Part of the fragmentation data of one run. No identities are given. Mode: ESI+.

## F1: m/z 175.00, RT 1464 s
  51.023; 269
  55.055; 411
  62.929; 735
  62.982; 973
  63.023; 436
  64.927; 356
  65.039; 866
  72.044; 377
  79.059; 344
  81.077; 344
  83.093; 416
  91.059; 377
  95.053; 352
  121.028; 614
  121.040; 362
  123.080; 304
  133.028; 277
  135.044; 479
  138.993; 955
  140.991; 398
  149.023; 999
  163.039; 671

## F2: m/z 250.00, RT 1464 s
  53.039; 137
  55.055; 206
  57.070; 296
  59.061; 440
  62.982; 999
  65.039; 324
  67.054; 149
  69.070; 190
  71.086; 154
  79.059; 200
  81.077; 192
  83.093; 138
  91.059; 261
  95.053; 180
  95.090; 177
  96.085; 233
  114.091; 251
  115.054; 145
  128.954; 622
  142.967; 141
  149.023; 661
  227.175; 422

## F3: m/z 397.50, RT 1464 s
  55.055; 213
  57.070; 240
  59.061; 763
  62.982; 723
  69.070; 490
  71.086; 217
  79.059; 332
  89.066; 334
  96.085; 510
  107.050; 238
  113.107; 137
  114.091; 999
  128.954; 868
  133.086; 277
  142.967; 446
  149.023; 424
  182.959; 184
  239.149; 133
  283.175; 180
  322.249; 391
  340.259; 297
  347.120; 161

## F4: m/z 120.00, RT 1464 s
  53.003; 138
  53.039; 125
  55.055; 341
  58.029; 454
  58.065; 440
  59.049; 999
  59.073; 288
  62.929; 132
  62.982; 435
  65.039; 251
  67.054; 194
  69.034; 190
  69.070; 228
  70.065; 116
  78.999; 162
  79.059; 215
  81.077; 116
  91.059; 167
  95.053; 133
  98.988; 324
  100.079; 999
  118.086; 212

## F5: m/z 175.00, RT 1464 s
  51.023; 281
  53.039; 270
  55.055; 403
  62.929; 832
  62.982; 999
  63.023; 428
  64.927; 394
  65.039; 885
  72.044; 379
  79.059; 306
  81.077; 356
  83.093; 380
  91.059; 406
  95.053; 333
  121.028; 514
  121.040; 336
  123.081; 277
  135.044; 420
  138.993; 815
  140.991; 330
  149.023; 983
  163.039; 649

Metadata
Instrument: Q Exactive HF-X
This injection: run type: standard; material: retention time index standard mix; extract: water (water-soluble organic compounds)
Data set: MCOH LC-Orbitrap HRMS ESI+ WSOC Dataset
